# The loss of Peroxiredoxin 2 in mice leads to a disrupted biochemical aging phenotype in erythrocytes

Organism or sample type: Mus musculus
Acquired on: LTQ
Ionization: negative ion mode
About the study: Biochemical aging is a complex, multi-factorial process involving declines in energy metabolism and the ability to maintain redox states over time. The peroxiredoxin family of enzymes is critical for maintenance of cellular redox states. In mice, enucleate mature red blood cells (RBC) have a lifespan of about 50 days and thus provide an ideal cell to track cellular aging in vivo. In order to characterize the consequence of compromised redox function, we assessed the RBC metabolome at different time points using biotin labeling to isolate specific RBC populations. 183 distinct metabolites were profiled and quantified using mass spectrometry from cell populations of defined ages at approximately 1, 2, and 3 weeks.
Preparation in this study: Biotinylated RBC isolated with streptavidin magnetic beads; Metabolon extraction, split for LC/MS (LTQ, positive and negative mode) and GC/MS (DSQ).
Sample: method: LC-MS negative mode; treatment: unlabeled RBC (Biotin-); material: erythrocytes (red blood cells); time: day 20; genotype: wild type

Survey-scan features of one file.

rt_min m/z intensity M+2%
3.49 164.1 8.3e3 -
3.50 149.1 9.8e3 -
3.50 238.1 9.8e2 -
3.51 286.7 1.8e3 -
3.51 437.4 9.4e2 -
3.52 267.0 1.7e3 -
3.52 340.3 1.3e3 -
3.52 526.7 1.0e3 -
3.52 431.4 1.4e3 -
3.52 326.6 1.4e3 -
3.52 470.0 1.1e3 -
3.52 432.4 1.1e3 -
3.53 144.3 8.9e3 -
3.53 313.1 2.4e3 -
3.53 418.8 1.5e3 -
3.53 496.5 1.4e3 -
3.53 434.0 1.2e3 -
3.53 300.3 1.2e3 -
3.53 252.7 1.2e3 -
3.53 458.3 1.1e3 -
3.53 416.9 1.0e3 -
3.53 468.2 1.0e3 -
3.53 314.3 1.0e3 -
3.53 331.4 9.6e2 -
3.54 434.4 1.6e3 -
3.54 204.1 1.2e3 -
3.54 373.6 1.2e3 -
3.54 492.3 1.0e3 -
3.55 228.2 2.7e3 -
3.55 246.9 1.4e3 -
3.55 226.2 1.3e3 -
3.55 384.7 1.2e3 -
3.55 110.2 9.8e2 -
3.56 280.5 1.3e3 -
3.56 252.0 1.3e3 -
3.56 302.4 1.0e3 -
3.56 476.3 1.4e3 -
3.56 524.1 1.4e3 -
3.56 366.4 1.0e3 -
3.56 315.5 9.9e2 -
3.56 475.2 9.3e2 -
3.57 202.3 2.5e3 -
3.57 440.7 2.2e3 -
3.57 350.6 2.1e3 -
3.57 363.4 1.5e3 -
3.57 441.3 1.3e3 -
3.58 312.3 2.0e3 -
3.58 417.9 2.0e3 -
3.58 476.5 1.9e3 -
3.58 375.1 9.3e2 -
3.59 221.1 4.3e3 -
3.59 242.3 2.1e3 -
3.59 222.2 1.4e3 -
3.59 443.6 1.2e3 -
3.59 493.4 1.0e3 -
3.60 370.4 9.4e2 -
3.60 472.6 9.4e2 -
3.60 449.9 9.2e2 -
3.61 418.4 2.3e3 -
3.61 301.3 1.4e3 -
3.61 348.5 9.9e2 -
3.61 310.2 9.8e2 -
3.62 329.8 1.1e3 -
3.62 469.1 4.8e3 -
3.62 512.9 1.8e3 -
3.62 491.1 1.4e3 -
3.62 492.3 1.0e3 -
3.62 324.9 9.7e2 -
3.62 303.3 9.6e2 -
3.62 342.5 9.5e2 -
3.62 477.0 9.5e2 -
3.63 266.6 1.9e3 -
3.63 462.1 1.2e3 -
3.63 487.4 1.2e3 -
3.64 272.4 1.8e3 -
3.64 513.4 1.0e3 -
3.64 224.1 9.9e2 -
3.64 612.1 9.3e2 -
3.65 221.1 4.4e3 -
3.65 315.3 1.3e3 -
3.65 534.8 1.1e3 -
3.65 388.7 1.0e3 -
3.65 476.0 1.0e3 -
3.65 374.8 9.8e2 -
3.65 463.7 1.0e3 -
3.65 542.4 1.0e3 -
3.65 343.1 9.7e2 -
3.65 572.3 9.5e2 -
3.65 455.7 9.2e2 -
3.66 412.2 1.3e3 -
3.66 437.1 1.2e3 -
3.66 429.4 1.2e3 -
3.66 288.9 1.1e3 -
3.66 518.2 1.1e3 -
3.66 420.5 9.7e2 -
3.66 460.1 9.7e2 -
3.67 291.1 1.3e3 -
3.68 417.2 2.0e3 -
3.68 488.4 9.6e2 -
3.68 322.6 9.4e2 -
3.68 475.6 9.3e2 -
3.69 325.2 4.5e3 18
3.69 312.6 3.1e3 -
3.69 370.7 1.5e3 -
3.69 439.8 1.2e3 -
3.69 293.2 1.2e3 -
3.69 300.5 1.1e3 -
3.69 432.2 1.1e3 -
3.69 216.5 9.7e2 -
3.69 415.3 9.7e2 -
3.69 459.4 1.1e3 -
3.69 482.5 1.0e3 -
3.70 250.2 2.0e3 -
3.70 286.7 1.6e3 -
3.70 268.6 1.5e3 -
3.70 340.8 1.3e3 -
3.71 469.1 1.3e3 -
3.71 252.6 1.3e3 -
3.71 386.6 1.3e3 -
3.71 338.7 1.2e3 -
3.71 435.4 1.2e3 -
3.71 494.1 1.1e3 -
3.71 505.9 9.7e2 -
3.72 500.7 1.5e3 -
3.72 378.7 1.2e3 -
3.72 560.4 1.1e3 -
3.72 363.3 1.2e3 -
3.72 501.8 1.1e3 -
3.72 366.7 1.0e3 -
3.72 478.0 9.4e2 -
3.73 228.2 2.9e3 -
3.73 328.5 1.9e3 -
3.73 367.2 1.4e3 -
3.73 484.4 1.2e3 -
3.73 441.6 1.1e3 -
3.73 302.5 1.0e3 -
3.73 421.8 9.2e2 -
3.74 396.4 1.8e3 -
3.74 472.4 1.2e3 -
3.74 507.2 1.0e3 -
3.74 480.1 9.7e2 -
3.75 326.7 2.3e3 -
3.75 522.6 9.6e2 -
3.76 446.7 2.0e3 -
3.76 327.3 1.2e3 -
3.76 309.3 1.2e3 -
3.76 376.7 1.1e3 -
3.77 313.1 2.1e3 -
3.78 363.6 1.7e3 -
3.78 543.4 1.1e3 -
3.78 372.8 2.1e3 -
3.78 247.1 1.7e3 -
3.78 502.4 1.4e3 -
3.78 302.2 1.2e3 -
3.78 448.6 9.1e2 -
3.79 504.4 9.6e2 -
3.80 350.3 1.8e3 -
3.80 450.3 1.3e3 -
3.80 362.8 1.3e3 -
3.80 371.8 1.1e3 -
3.80 401.9 9.9e2 -
3.80 451.4 9.5e2 -
3.80 471.5 9.2e2 -
3.81 301.1 2.9e3 -
3.81 329.5 1.6e3 -
3.81 412.7 1.3e3 -
3.81 308.9 1.3e3 -
3.81 250.4 4.5e3 -
3.81 500.3 2.4e3 -
3.81 272.8 2.0e3 -
3.81 311.3 1.7e3 -
3.81 417.8 1.6e3 -
3.81 365.3 1.4e3 -
3.81 387.4 1.2e3 -
3.81 390.1 1.1e3 -
3.81 344.7 9.9e2 -
3.81 431.8 9.3e2 -
3.82 204.2 2.3e3 -
3.82 485.0 1.3e3 -
3.82 443.7 9.4e2 -
3.83 206.3 1.8e3 -
3.83 522.1 1.4e3 -
3.83 369.7 9.2e2 -
3.84 328.7 1.9e3 -
3.84 303.3 1.4e3 -
3.84 414.3 1.3e3 -
3.84 513.6 1.2e3 -
3.84 408.7 9.2e2 -
3.85 345.4 1.5e3 -
3.85 524.3 1.1e3 -
3.85 263.0 9.3e2 -
3.85 499.9 1.1e3 -
3.86 216.2 1.0e3 -
3.86 597.0 9.4e2 -
3.87 232.1 1.4e3 -
3.87 218.3 1.1e3 -
3.87 474.1 1.1e3 -
3.87 501.1 1.0e3 -
3.87 493.7 9.2e2 -
3.88 417.5 1.7e3 -
3.88 349.9 1.3e3 -
3.88 518.3 1.2e3 -
3.88 348.6 1.1e3 -
3.88 546.7 1.1e3 -
3.88 332.5 9.5e2 -
3.88 341.0 1.9e3 -
3.88 293.0 1.3e3 -
3.88 366.4 1.1e3 -
3.88 541.9 1.0e3 -
3.89 266.2 1.4e3 -
3.89 392.7 1.3e3 -
3.89 399.9 1.0e3 -
3.89 378.5 1.0e3 -
3.90 312.5 3.9e3 -
3.90 268.3 1.5e3 -
3.90 313.4 1.4e3 -
3.90 226.3 1.1e3 -
3.90 393.8 9.9e2 -
3.90 616.4 9.3e2 -
3.90 394.7 9.1e2 -
3.91 439.9 1.6e3 -
3.91 502.4 1.6e3 -
3.91 412.5 1.2e3 -
3.91 432.8 1.2e3 -
3.91 494.7 1.1e3 -
3.91 545.7 1.1e3 -
3.91 457.2 1.1e3 -
3.91 505.1 9.1e2 -
3.91 472.7 1.3e3 -
3.91 328.8 1.2e3 -
3.91 291.0 1.1e3 -
3.91 607.4 1.0e3 -
3.92 540.5 9.4e2 -
3.93 451.6 1.2e3 -
3.93 259.0 1.2e3 -
3.93 462.5 1.0e3 -
3.94 456.7 1.5e3 -
3.94 342.9 1.3e3 -
3.94 395.8 1.2e3 -
3.94 315.4 1.2e3 -
3.94 523.8 1.2e3 -
3.94 475.9 1.1e3 -
3.94 501.6 1.1e3 -
3.94 428.7 1.0e3 -
3.94 392.2 1.0e3 -
3.94 362.4 9.3e2 -
3.94 414.3 1.2e3 -
3.94 413.3 1.2e3 -
3.94 272.3 1.1e3 -
3.94 427.8 1.0e3 -
3.94 461.9 9.7e2 -
3.94 483.7 9.6e2 -
3.94 375.6 9.2e2 -
3.95 372.5 1.4e3 -
3.95 265.0 1.4e3 -
3.95 321.7 1.1e3 -
3.95 428.2 1.1e3 -
3.96 150.1 1.2e4 -
3.96 424.6 1.9e3 -
3.96 384.2 1.2e3 -
3.96 478.4 1.1e3 -
3.96 402.0 1.1e3 -
3.97 202.3 3.3e3 -
3.97 387.6 1.3e3 -
3.97 502.0 1.3e3 -
3.97 339.3 1.2e3 -
3.97 260.2 1.0e3 -
3.97 434.2 1.0e3 -
3.97 242.3 1.2e4 -
3.97 295.3 1.6e3 -
3.97 308.7 1.5e3 -
3.97 455.9 1.2e3 -
3.97 543.0 1.0e3 -
3.97 302.2 9.7e2 -
3.98 454.6 1.2e3 -
3.98 266.3 1.1e3 -
3.98 303.3 1.0e3 -
3.98 384.6 9.5e2 -
3.99 477.9 1.8e3 -
3.99 480.2 1.0e3 -
3.99 420.4 9.5e2 -
3.99 245.5 9.2e2 -
4.00 386.8 1.3e3 -
4.00 478.9 1.1e3 -
4.00 287.2 1.1e3 -
4.00 524.6 9.8e2 -
4.00 467.3 9.6e2 -
4.01 327.3 1.7e3 -
4.01 432.2 1.1e3 -
4.01 351.0 9.9e2 -
4.01 415.6 9.3e2 -
4.01 328.5 2.6e3 -
4.01 441.5 1.3e3 -
4.01 437.0 1.0e3 -
4.01 350.1 1.0e3 -
4.02 259.1 2.5e3 -
4.02 326.4 1.5e3 -
4.02 478.3 1.2e3 -
4.02 398.7 1.0e3 -
4.02 434.5 9.4e2 -
4.03 524.2 1.4e3 -
4.03 356.0 1.1e3 -
4.04 313.0 1.1e4 -
4.04 484.5 1.3e3 -
4.04 412.8 1.1e3 -
4.04 246.2 1.0e3 -
4.04 546.6 1.0e3 -
4.04 417.7 2.4e3 -
4.04 656.0 1.0e3 -
4.04 548.5 9.2e2 -
4.05 274.8 3.1e3 -
4.05 476.0 2.6e3 -
4.05 244.5 2.5e3 -
4.05 298.2 2.1e3 -
4.05 527.5 1.7e3 -
4.05 429.5 1.6e3 -
4.05 597.5 1.6e3 -
4.05 757.9 1.4e3 -
4.05 701.1 1.4e3 -
4.05 308.1 1.3e3 -
4.05 301.1 1.2e3 -
4.05 564.5 1.2e3 -
4.05 483.1 1.1e3 -
4.05 340.1 1.1e3 -
4.05 466.7 1.1e3 -
4.05 565.4 1.1e3 -
4.05 511.4 1.0e3 -
4.05 476.7 1.0e3 -
4.05 321.3 9.5e2 -
4.06 316.0 6.9e3 -
4.06 203.4 6.3e3 -
4.06 484.8 2.5e3 -
4.06 223.1 2.2e3 -
4.06 252.2 2.0e3 -
4.06 354.2 2.0e3 -
4.06 601.9 1.7e3 -
4.06 366.3 1.7e3 -
4.06 300.4 1.7e3 -
4.06 502.2 1.6e3 -
4.06 234.2 1.5e3 -
4.06 373.5 1.5e3 -
4.06 499.7 1.4e3 -
4.06 224.2 1.3e3 -
4.06 518.6 1.3e3 -
4.06 461.2 1.1e3 -
4.06 556.3 1.1e3 -
4.06 480.5 1.0e3 -
4.06 469.1 1.0e3 -
4.06 412.2 9.7e2 -
4.06 678.8 9.6e2 -
4.06 746.3 9.5e2 -
4.06 659.5 9.2e2 -
4.06 314.9 8.6e3 -
4.06 316.4 6.6e3 -
4.06 178.1 4.3e3 -
4.06 372.8 2.9e3 -
4.06 491.1 2.8e3 -
4.06 435.7 2.5e3 -
4.06 248.0 2.4e3 -
4.06 795.9 2.3e3 -
4.06 589.0 2.2e3 -
4.06 487.8 1.9e3 -
4.06 457.7 1.8e3 -
4.06 507.1 1.8e3 -
4.06 610.3 1.6e3 -
4.06 291.1 1.5e3 -
4.06 264.3 1.4e3 -
4.06 716.0 1.2e3 -
4.06 519.8 1.1e3 -
4.06 689.6 1.1e3 -
4.06 444.7 1.1e3 -
4.06 579.3 9.5e2 -
4.07 218.1 4.0e3 -
4.07 174.3 3.2e3 -
4.07 203.0 3.1e3 -
4.07 407.7 2.6e3 -
4.07 217.1 2.6e3 -
4.07 246.9 2.0e3 -
4.07 495.5 1.8e3 -
4.07 395.3 1.5e3 -
4.07 454.3 1.5e3 -
4.07 504.1 1.5e3 -
4.07 462.6 1.5e3 -
4.07 324.0 1.5e3 -
4.07 497.2 1.4e3 -
4.07 290.3 1.4e3 -
4.07 414.2 1.3e3 -
4.07 430.8 1.3e3 -
4.07 507.8 1.2e3 -
4.07 614.3 1.2e3 -
4.07 590.9 1.2e3 -
4.07 451.0 1.1e3 -
4.07 489.4 1.1e3 -
4.07 393.7 1.1e3 -
4.07 618.4 1.1e3 -
4.07 444.0 9.8e2 -
4.07 430.2 9.7e2 -
4.07 376.9 9.4e2 -
4.08 296.5 2.9e3 -
4.08 270.2 2.6e3 -
